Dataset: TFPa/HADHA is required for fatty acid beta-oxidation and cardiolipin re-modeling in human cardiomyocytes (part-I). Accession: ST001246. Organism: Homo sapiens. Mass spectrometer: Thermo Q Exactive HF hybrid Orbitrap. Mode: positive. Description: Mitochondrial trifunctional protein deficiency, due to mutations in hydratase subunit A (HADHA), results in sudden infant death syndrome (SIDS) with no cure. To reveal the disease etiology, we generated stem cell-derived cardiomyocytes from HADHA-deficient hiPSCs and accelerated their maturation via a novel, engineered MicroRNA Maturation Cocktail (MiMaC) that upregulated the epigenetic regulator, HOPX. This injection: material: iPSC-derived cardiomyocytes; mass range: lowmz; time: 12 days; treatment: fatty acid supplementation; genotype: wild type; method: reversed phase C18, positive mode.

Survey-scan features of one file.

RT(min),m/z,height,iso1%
4.33,857.5152,5.2e5,46
4.33,214.0736,3.6e5,-
4.33,788.5570,1.9e5,-
4.33,774.5653,9.5e5,45
4.33,214.1012,8.6e5,-
4.33,124.0870,3.6e5,-
4.33,445.3673,3.1e5,33
4.33,138.0913,2.4e5,-
4.33,142.0039,1.9e5,-
4.34,575.5032,1.3e6,42
4.34,852.5588,1.1e6,55
4.34,236.1675,1.0e6,-
4.34,214.0800,9.4e5,-
4.34,835.5329,5.2e5,46
4.35,930.6045,2.1e5,60
4.35,845.5296,2.0e5,53
4.36,721.5856,1.4e6,47
4.36,816.5746,9.4e5,62
4.36,929.5124,6.0e5,52
4.36,363.2890,5.8e5,31
4.36,821.5308,5.0e5,50
4.36,182.6311,4.2e5,-
4.36,799.5474,4.2e5,52
4.36,840.5742,4.2e5,76
4.36,784.5121,4.0e5,53
4.36,464.4097,2.6e5,-
4.36,182.6363,2.5e5,-
4.36,340.2928,2.2e5,-
4.36,387.2891,1.9e5,-
4.36,182.8820,1.8e5,-
4.37,752.5199,1.6e6,41
4.37,747.6010,8.9e5,45
4.37,405.3727,1.8e5,-
4.37,300.1444,5.2e5,-
4.37,242.1205,2.7e5,-
4.37,146.0634,1.9e5,-
4.38,214.0774,9.1e5,-
4.38,716.2291,4.7e5,69
4.38,198.1767,2.4e5,-
4.38,561.5350,2.1e5,30
4.39,436.3418,1.1e6,-
4.39,492.4044,6.2e5,-
4.39,559.5199,3.7e5,50
4.39,338.2326,2.8e5,-
4.39,325.2203,6.9e5,-
4.39,214.1055,3.0e5,-
4.40,225.2092,1.8e5,-
4.41,878.5751,1.3e6,47
4.41,601.5190,1.3e6,39
4.41,883.5307,7.5e5,52
4.41,861.5480,5.5e5,46
4.41,214.0738,3.4e5,-
4.41,414.2695,3.3e5,-
4.42,856.5845,5.8e5,70
4.42,810.5279,4.3e5,48
4.42,760.5130,4.1e5,45
4.42,905.5124,3.2e5,42
4.42,125.1073,3.0e5,-
4.42,928.5903,2.2e5,50
4.42,464.3732,2.2e5,-
4.42,435.3217,2.0e5,-
4.42,426.3491,1.8e5,-
4.42,599.5036,1.8e5,-
4.42,367.3357,1.8e5,-
4.42,437.3455,3.5e5,-
4.43,413.2660,1.2e6,-
4.43,531.4078,3.2e5,43
4.43,195.1226,2.6e5,-
4.43,130.1613,2.5e5,-
4.43,692.5224,2.4e5,44
4.44,481.4728,8.3e5,35
4.44,352.2481,4.6e5,-
4.44,214.1086,1.8e5,-
4.45,741.5522,1.3e6,45
4.45,317.1148,2.8e5,-
4.45,568.5775,2.4e5,49
4.46,135.0837,4.9e5,-
4.46,371.2403,2.2e5,-
4.46,664.5277,1.9e6,39
4.46,686.5100,2.3e5,-
4.46,836.4941,2.1e5,56
4.46,211.1936,1.8e5,-
4.46,614.4086,1.8e5,-
4.47,802.5358,1.8e6,58
4.47,129.1022,5.2e5,-
4.47,886.5088,3.7e5,69
4.47,844.5234,1.9e5,-
4.47,184.0733,1.9e5,-
4.47,850.6063,1.8e5,-
4.48,804.0442,2.3e5,-
4.48,860.4934,1.9e5,68
4.49,201.6386,4.3e5,-
4.49,201.6446,2.8e5,-
4.49,258.0975,2.7e5,-
4.49,900.6016,2.3e5,-
4.49,214.0331,2.0e5,-
4.49,778.5356,2.4e6,47
4.49,738.5069,4.7e5,60
4.49,575.5036,2.7e5,-
4.49,901.6030,2.6e5,-
